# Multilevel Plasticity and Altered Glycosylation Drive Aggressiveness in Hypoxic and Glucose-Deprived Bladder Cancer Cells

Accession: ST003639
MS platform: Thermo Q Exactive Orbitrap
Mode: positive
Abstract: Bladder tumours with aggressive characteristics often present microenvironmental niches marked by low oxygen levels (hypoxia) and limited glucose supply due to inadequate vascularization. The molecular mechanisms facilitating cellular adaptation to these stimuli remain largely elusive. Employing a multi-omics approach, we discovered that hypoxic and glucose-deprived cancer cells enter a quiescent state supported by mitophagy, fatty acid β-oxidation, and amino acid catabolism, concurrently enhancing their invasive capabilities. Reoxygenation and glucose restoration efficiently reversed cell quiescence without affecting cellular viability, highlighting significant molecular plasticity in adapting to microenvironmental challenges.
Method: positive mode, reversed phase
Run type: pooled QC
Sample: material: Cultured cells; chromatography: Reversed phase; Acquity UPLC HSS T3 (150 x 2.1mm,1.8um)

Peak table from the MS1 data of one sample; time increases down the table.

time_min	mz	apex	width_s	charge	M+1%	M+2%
12.81	578.586	8.5e4	271	-	-	-
12.81	510.487	6.8e4	7	-	-	-
12.81	185.114	6.3e4	152	-	-	-
12.81	128.143	6.3e4	23	-	-	-
12.81	137.107	6.0e4	8	-	-	-
12.81	196.025	4.2e4	8	-	-	-
12.83	85.077	9.3e4	324	-	-	-
12.83	150.031	5.8e4	63	-	-	-
12.83	90.075	5.0e4	13	-	-	-
12.83	211.169	4.6e4	19	-	-	-
12.83	546.478	4.6e4	13	-	-	-
12.83	126.066	4.1e4	23	-	-	-
12.86	536.548	5.0e4	9	-	-	-
12.86	614.179	4.9e4	21	-	-	-
12.86	617.530	4.2e4	13	-	-	-
12.86	796.617	3.9e4	9	-	-	-
12.88	136.038	3.0e5	11	-	-	-
12.88	344.228	5.0e4	17	-	-	-
12.88	511.489	4.9e4	13	-	-	-
12.90	136.011	1.9e5	4	-	-	-
12.90	150.043	5.9e4	5	-	-	-
12.90	170.154	5.3e4	70	-	-	-
12.92	312.326	1.9e5	9	-	-	-
12.92	618.527	9.8e4	311	-	-	-
12.92	155.107	5.0e4	31	-	-	-
12.92	148.025	4.7e4	20	-	-	-
12.92	210.041	4.5e4	17	-	-	-
12.92	477.428	4.3e4	16	-	-	-
12.95	549.428	7.5e4	138	-	-	-
12.95	214.126	5.1e4	11	-	-	-
12.95	769.589	4.7e4	15	-	-	-
12.97	612.181	2.7e5	56	-	-	-
12.97	834.237	1.2e5	293	-	-	-
12.97	718.536	7.8e4	178	-	-	-
12.97	175.081	5.0e4	21	-	-	-
12.97	261.131	4.9e4	40	-	-	-
12.97	454.440	4.4e4	12	-	-	-
12.97	196.126	4.4e4	21	-	-	-
12.97	129.110	4.3e4	20	-	-	-
12.99	538.521	2.5e5	17	-	-	-
12.99	520.509	1.4e5	21	-	-	-
12.99	151.037	7.0e4	92	-	-	-
12.99	174.092	6.2e4	13	-	-	-
13.01	539.522	3.4e5	306	1	36	-
13.01	256.175	7.5e4	254	-	-	-
13.01	321.315	7.1e4	5	-	-	-
13.01	195.065	5.5e4	23	-	-	-
13.01	283.175	5.2e4	48	-	-	-
13.01	198.185	4.6e4	19	-	-	-
13.01	223.096	4.3e4	16	-	-	-
13.01	137.068	3.9e4	12	-	-	-
13.03	675.674	2.4e5	5	-	-	-
13.03	150.047	6.2e4	17	-	-	-
13.06	860.606	7.9e4	5	-	-	-
13.06	151.112	5.8e4	68	-	-	-
13.06	795.605	4.5e4	19	-	-	-
13.08	521.511	6.4e4	15	-	-	-
13.08	150.043	6.0e4	11	-	-	-
13.10	130.167	7.0e4	15	-	-	-
13.10	174.091	5.9e4	12	-	-	-
13.10	90.092	5.2e4	13	-	-	-
13.10	509.491	4.7e4	20	-	-	-
13.10	121.966	4.6e4	27	-	-	-
13.10	103.095	4.4e4	44	-	-	-
13.10	648.572	4.4e4	5	-	-	-
13.12	136.040	1.6e5	8	-	-	-
13.12	130.164	5.2e4	25	-	-	-
13.12	143.106	4.5e4	20	-	-	-
13.12	575.573	4.2e4	19	-	-	-
13.15	120.102	2.4e5	235	-	-	-
13.15	137.027	1.2e5	8	-	-	-
13.15	86.097	6.1e4	23	-	-	-
13.15	110.060	5.6e4	55	-	-	-
13.15	454.440	4.9e4	8	-	-	-
13.15	507.475	4.3e4	12	-	-	-
13.17	245.136	6.9e4	51	-	-	-
13.17	150.043	5.9e4	20	-	-	-
13.17	186.222	5.5e4	45	-	-	-
13.19	555.514	5.3e4	15	-	-	-
13.19	149.074	5.1e4	37	-	-	-
13.21	644.542	7.3e4	241	-	-	-
13.21	229.199	6.4e4	51	-	-	-
13.21	536.548	5.4e4	144	-	-	-
13.21	189.110	5.0e4	15	-	-	-
13.21	175.081	4.2e4	7	-	-	-
13.24	317.115	6.0e4	29	-	-	-
13.24	166.049	5.0e4	49	-	-	-
13.24	174.135	4.6e4	39	-	-	-
13.24	174.189	4.6e4	33	-	-	-
13.28	514.483	1.1e5	216	-	-	-
13.28	256.263	8.4e4	12	-	-	-
13.28	529.501	6.9e4	187	-	-	-
13.28	590.585	6.1e4	139	-	-	-
13.28	447.347	6.0e4	41	-	-	-
13.28	485.491	5.8e4	33	-	-	-
13.28	567.514	5.7e4	21	-	-	-
13.28	548.518	5.7e4	76	-	-	-
13.28	302.144	4.7e4	15	-	-	-
13.30	135.013	6.8e4	12	-	-	-
13.30	570.529	6.2e4	166	-	-	-
13.30	780.549	4.3e4	8	-	-	-
13.30	477.429	4.2e4	25	-	-	-
13.32	242.284	4.7e4	32	-	-	-
13.35	538.144	2.8e5	8	1	43	-
13.35	521.118	1.1e5	7	-	-	-
13.35	617.530	4.8e4	51	-	-	-
13.35	90.075	4.4e4	7	-	-	-
13.35	117.095	4.3e4	15	-	-	-
13.35	131.069	4.3e4	9	-	-	-
13.35	648.572	4.0e4	7	-	-	-
13.37	495.475	5.4e4	17	-	-	-
13.37	647.520	5.3e4	29	-	-	-
13.37	751.543	4.7e4	16	-	-	-
13.37	196.025	4.6e4	11	-	-	-
13.39	566.541	2.3e5	303	-	-	-
13.39	832.237	1.6e5	299	-	-	-
13.39	621.545	7.1e4	218	-	-	-
13.39	608.493	6.8e4	290	-	-	-
13.39	579.514	5.9e4	67	-	-	-
13.39	130.164	5.6e4	53	-	-	-
13.39	740.520	5.3e4	32	-	-	-
13.39	627.555	4.8e4	9	-	-	-
13.39	605.474	4.6e4	33	-	-	-
13.39	582.478	4.1e4	13	-	-	-
13.41	174.091	6.6e4	33	-	-	-
13.41	576.571	5.8e4	203	-	-	-
13.41	591.515	4.8e4	17	-	-	-
13.44	512.475	8.6e4	242	-	-	-
13.44	171.099	4.3e4	13	-	-	-
13.44	196.126	4.0e4	5	-	-	-
13.46	174.115	6.8e4	47	-	-	-
13.46	154.123	5.5e4	229	-	-	-
13.48	583.546	9.0e4	270	-	-	-
13.48	536.504	8.2e4	9	-	-	-
13.48	150.048	7.2e4	37	-	-	-
13.48	585.561	6.7e4	159	-	-	-
13.48	605.530	6.3e4	58	-	-	-
13.48	150.043	6.1e4	16	-	-	-
13.48	509.491	5.3e4	28	-	-	-
13.48	117.110	5.2e4	23	-	-	-
13.48	725.528	5.1e4	17	-	-	-
13.48	796.618	4.8e4	21	-	-	-
13.48	498.459	4.6e4	8	-	-	-
13.48	91.055	4.4e4	15	-	-	-
13.48	450.409	4.2e4	53	-	-	-
13.50	136.037	2.3e5	11	-	-	-
13.50	114.111	1.3e5	321	-	-	-
13.52	538.509	1.6e5	138	-	-	-
13.55	689.497	1.6e5	9	1	57	-
13.55	595.546	5.9e4	64	-	-	-
13.55	555.513	5.7e4	44	-	-	-
13.55	690.539	4.6e4	8	-	-	-
13.55	760.218	4.2e4	9	-	-	-
13.57	130.120	5.8e4	41	-	-	-
13.57	174.066	5.2e4	63	-	-	-
13.59	150.047	8.8e4	44	-	-	-
13.59	130.167	8.1e4	35	-	-	-
13.59	138.091	4.8e4	59	-	-	-
13.59	651.551	4.8e4	51	-	-	-
13.61	639.551	7.3e4	120	-	-	-
13.61	128.082	5.1e4	12	-	-	-
13.61	151.112	4.9e4	12	-	-	-
13.61	137.132	4.8e4	31	-	-	-
13.64	136.006	1.6e5	8	-	-	-
13.64	174.141	7.2e4	57	-	-	-
13.64	835.237	6.6e4	167	-	-	-
13.64	150.043	5.3e4	5	-	-	-
13.64	174.120	4.6e4	11	-	-	-
13.66	214.126	5.8e4	68	-	-	-
13.66	627.555	4.8e4	17	-	-	-
13.68	130.167	6.8e4	43	-	-	-
13.68	538.162	5.2e4	11	-	-	-
13.68	110.060	4.9e4	9	-	-	-
13.68	344.228	4.6e4	7	-	-	-
13.72	153.127	3.9e4	24	-	-	-
13.75	633.544	5.7e4	27	-	-	-
13.75	507.475	4.2e4	8	-	-	-
13.75	521.491	4.1e4	5	-	-	-
13.75	256.263	4.1e4	12	-	-	-
13.75	454.440	3.8e4	9	-	-	-
13.77	615.455	1.0e5	5	-	-	-
13.77	174.189	4.4e4	8	-	-	-
13.81	136.005	2.4e5	37	-	-	-
13.81	609.546	7.5e4	271	-	-	-
13.81	150.043	6.0e4	24	-	-	-
13.81	90.075	5.7e4	15	-	-	-
13.81	833.585	5.1e4	12	-	-	-
13.81	767.538	4.9e4	5	-	-	-
13.81	137.067	4.2e4	24	-	-	-
13.84	593.441	8.2e4	5	-	-	-
13.84	127.062	5.0e4	45	-	-	-
13.84	124.076	4.7e4	28	-	-	-
13.84	105.954	4.6e4	15	-	-	-
13.86	615.552	8.5e4	271	-	-	-
13.86	116.071	4.8e4	33	-	-	-
13.88	136.011	3.5e5	8	-	-	-
13.88	571.429	1.2e5	8	2	56	-
13.88	125.071	5.0e4	15	-	-	-
13.88	170.154	4.8e4	12	-	-	-
13.88	134.060	4.3e4	17	-	-	-
13.90	251.047	4.8e4	56	-	-	-
13.93	571.544	1.0e5	303	-	-	-
13.93	549.414	6.5e4	5	-	-	-
13.93	166.049	4.8e4	29	-	-	-
13.93	745.555	4.0e4	8	-	-	-
13.95	139.061	6.8e4	171	-	-	-
13.95	213.023	6.2e4	63	-	-	-
13.95	171.099	5.6e4	23	-	-	-
13.95	482.405	4.4e4	11	-	-	-
13.95	546.503	4.2e4	23	-	-	-
13.97	527.403	1.1e5	8	2	48	-
13.97	174.066	5.3e4	99	-	-	-
13.97	150.031	5.2e4	95	-	-	-
13.97	198.185	4.6e4	29	-	-	-
13.97	520.441	4.6e4	11	-	-	-
13.99	291.253	6.7e4	179	-	-	-
13.99	149.074	5.0e4	33	-	-	-
13.99	128.143	4.7e4	12	-	-	-
13.99	550.563	4.5e4	33	-	-	-
14.01	85.085	6.7e4	21	-	-	-
14.01	195.065	5.6e4	29	-	-	-
14.01	90.092	4.8e4	20	-	-	-
14.01	125.060	4.8e4	12	-	-	-
14.01	261.131	4.8e4	40	-	-	-
14.01	317.115	4.6e4	39	-	-	-
14.01	240.180	4.3e4	7	-	-	-
14.04	86.097	6.8e4	40	-	-	-
14.04	514.441	5.2e4	27	-	-	-
14.04	129.110	4.2e4	17	-	-	-
14.06	533.454	2.2e5	49	-	-	-
14.06	505.389	1.0e5	7	-	-	-
14.06	143.106	4.6e4	32	-	-	-
14.08	483.377	8.7e4	7	-	-	-
14.10	702.212	2.2e5	8	1	64	57
14.10	419.315	1.7e5	51	1	30	-
14.10	536.494	1.0e5	119	-	-	-
14.10	758.219	7.6e4	291	-	-	-
14.10	186.222	4.4e4	12	-	-	-
14.13	617.530	4.9e4	13	-	-	-
14.13	178.159	4.8e4	37	-	-	-
14.13	450.409	4.7e4	15	-	-	-
14.15	136.038	3.5e5	13	-	-	-
14.15	833.238	1.3e5	293	-	-	-
14.15	636.573	7.1e4	186	-	-	-
14.15	150.043	5.4e4	12	-	-	-
14.15	690.539	5.3e4	63	-	-	-
14.15	495.475	4.6e4	25	-	-	-
14.15	174.135	4.6e4	31	-	-	-
14.15	128.082	4.2e4	17	-	-	-
14.17	156.051	1.4e5	274	-	-	-
14.17	632.542	1.4e5	306	-	-	-
14.17	637.536	9.8e4	310	-	-	-
14.17	635.559	7.2e4	243	-	-	-
14.17	121.966	5.8e4	37	-	-	-
14.17	308.279	5.5e4	79	-	-	-
14.17	767.538	5.2e4	24	-	-	-
14.17	148.025	4.9e4	13	-	-	-
14.17	804.550	4.7e4	17	-	-	-
14.17	509.491	4.5e4	39	-	-	-
14.19	904.587	8.2e4	134	-	-	-
14.19	213.023	5.5e4	11	-	-	-
14.19	151.112	5.1e4	66	-	-	-
14.24	768.549	5.3e4	37	-	-	-
14.24	174.189	5.1e4	9	-	-	-
14.24	302.144	5.1e4	7	-	-	-
14.24	745.555	4.7e4	9	-	-	-
14.24	103.095	4.4e4	9	-	-	-
14.24	530.472	4.4e4	17	-	-	-
14.24	137.068	4.0e4	9	-	-	-
14.26	121.065	5.6e4	67	-	-	-
14.26	150.043	5.4e4	16	-	-	-
14.26	607.546	5.2e4	23	-	-	-
14.26	153.127	4.4e4	25	-	-	-
14.28	816.587	6.6e4	84	-	-	-
14.28	164.107	6.2e4	70	-	-	-
14.28	751.544	5.6e4	37	-	-	-
14.28	816.636	5.5e4	8	-	-	-
14.28	242.284	4.5e4	56	-	-	-
14.28	206.117	4.2e4	7	-	-	-
14.30	783.569	3.9e5	108	-	-	-
14.30	121.051	3.4e5	289	-	-	-
14.30	578.541	2.5e5	303	-	-	-
14.30	790.572	2.2e5	103	1	52	-
14.30	136.032	1.3e5	28	-	-	-
14.30	573.561	1.0e5	271	-	-	-
14.30	569.528	8.2e4	309	-	-	-
14.30	698.555	7.7e4	5	-	-	-
14.30	627.531	7.6e4	88	-	-	-
14.30	485.490	5.3e4	47	-	-	-
14.30	87.400	4.9e4	88	-	-	-
14.30	582.477	4.8e4	12	-	-	-
14.30	130.164	4.4e4	16	-	-	-
14.30	210.041	4.2e4	19	-	-	-
14.30	282.221	4.0e4	15	-	-	-
14.33	136.065	3.6e5	19	-	-	-
14.33	136.039	2.7e5	5	-	-	-
14.33	624.523	9.2e4	310	-	-	-
14.33	772.615	6.7e4	8	-	-	-
14.33	536.518	5.9e4	83	-	-	-
14.33	116.071	4.4e4	8	-	-	-
14.33	156.081	4.0e4	9	-	-	-
14.37	149.060	6.6e4	234	-	-	-
14.37	135.013	5.2e4	20	-	-	-
14.37	636.523	4.4e4	13	-	-	-
14.39	728.586	7.2e4	5	-	-	-
14.39	447.347	6.9e4	90	-	-	-
14.39	775.602	4.3e4	9	-	-	-
14.42	664.527	6.3e4	90	-	-	-
14.42	575.573	4.6e4	32	-	-	-
14.42	604.556	4.5e4	12	-	-	-
14.42	454.440	4.0e4	17	-	-	-
14.44	574.561	5.0e4	49	-	-	-
14.44	550.563	4.8e4	29	-	-	-
14.44	754.534	4.8e4	17	-	-	-
14.44	134.060	4.8e4	25	-	-	-
14.46	174.092	7.7e4	74	-	-	-
14.46	684.559	7.2e4	7	-	-	-
14.46	150.043	5.8e4	13	-	-	-
14.46	174.136	5.1e4	16	-	-	-
14.46	118.123	4.5e4	15	-	-	-
14.48	600.574	8.6e4	269	-	-	-
14.48	597.546	8.6e4	214	-	-	-
14.48	611.560	8.5e4	267	-	-	-
14.48	790.620	5.0e4	20	-	-	-
14.48	619.546	4.8e4	7	-	-	-
14.48	651.550	4.7e4	9	-	-	-
14.48	90.092	4.1e4	11	-	-	-
14.51	614.539	1.2e5	306	-	-	-
14.51	647.519	5.2e4	20	-	-	-
14.51	579.514	4.7e4	19	-	-	-
14.51	111.117	4.3e4	8	-	-	-
14.51	519.458	3.7e4	17	-	-	-
14.53	549.429	6.3e4	40	-	-	-
14.53	229.199	5.9e4	96	-	-	-
14.53	570.478	5.9e4	172	-	-	-
14.53	759.219	5.8e4	122	-	-	-
14.53	174.189	4.8e4	19	-	-	-
14.53	767.538	4.6e4	13	-	-	-
14.55	170.154	4.8e4	12	-	-	-
14.55	175.081	4.6e4	19	-	-	-
14.55	190.122	4.3e4	11	-	-	-
14.55	137.059	4.2e4	8	-	-	-
14.57	136.039	2.4e5	20	-	-	-
14.57	605.473	5.4e4	40	-	-	-
14.57	153.036	4.4e4	12	-	-	-
14.59	136.041	8.4e4	20	-	-	-
14.59	552.483	6.8e4	7	-	-	-
14.62	567.553	8.4e4	266	-	-	-
14.62	512.503	7.7e4	12	-	-	-
14.62	86.097	5.5e4	67	-	-	-
14.62	155.107	5.0e4	11	-	-	-
14.62	138.091	4.0e4	11	-	-	-
14.64	488.394	6.5e4	16	-	-	-
14.64	567.514	5.9e4	21	-	-	-
14.64	509.491	4.2e4	11	-	-	-
14.66	579.553	1.1e5	275	-	-	-
14.66	128.082	4.7e4	12	-	-	-
14.66	790.619	4.2e4	11	-	-	-
14.68	612.574	9.0e4	274	-	-	-
14.68	161.132	4.6e4	20	-	-	-
14.68	149.074	4.3e4	11	-	-	-
14.68	103.095	4.3e4	25	-	-	-
14.68	804.549	4.0e4	11	-	-	-
14.71	593.530	8.0e4	281	-	-	-
14.71	283.175	5.8e4	83	-	-	-
14.71	130.164	5.1e4	27	-	-	-
14.73	620.542	1.7e5	275	-	-	-
14.73	150.043	6.1e4	19	-	-	-
14.73	110.060	5.8e4	95	-	-	-
14.73	89.060	4.8e4	48	-	-	-
14.73	193.159	4.8e4	35	-	-	-
14.73	91.055	4.0e4	8	-	-	-
14.75	137.107	6.1e4	152	-	-	-
14.75	617.530	5.5e4	20	-	-	-
14.77	595.546	6.3e4	72	-	-	-
14.77	123.081	5.5e4	90	-	-	-
14.77	651.551	5.0e4	19	-	-	-
14.77	454.440	3.7e4	17	-	-	-
14.80	627.554	6.1e4	37	-	-	-
14.80	251.047	5.6e4	29	-	-	-
14.80	910.233	5.2e4	78	-	-	-
14.80	150.032	4.6e4	21	-	-	-
14.80	105.954	3.8e4	11	-	-	-
14.82	136.008	8.1e4	7	-	-	-
14.84	135.013	6.1e4	29	-	-	-
14.84	555.514	4.9e4	44	-	-	-
14.84	633.545	4.2e4	13	-	-	-
14.86	161.096	5.9e4	68	-	-	-
14.86	111.117	5.3e4	43	-	-	-
14.86	214.016	5.0e4	79	-	-	-
14.86	611.183	5.0e4	48	-	-	-
14.86	485.490	5.0e4	23	-	-	-
14.86	604.556	4.1e4	13	-	-	-
14.86	128.082	3.8e4	12	-	-	-
14.88	605.530	5.7e4	108	-	-	-
14.88	560.547	5.1e4	19	-	-	-
14.88	562.563	5.0e4	76	-	-	-
14.88	174.135	4.8e4	27	-	-	-
14.91	622.558	1.8e5	274	-	-	-
14.91	109.084	5.2e4	122	-	-	-
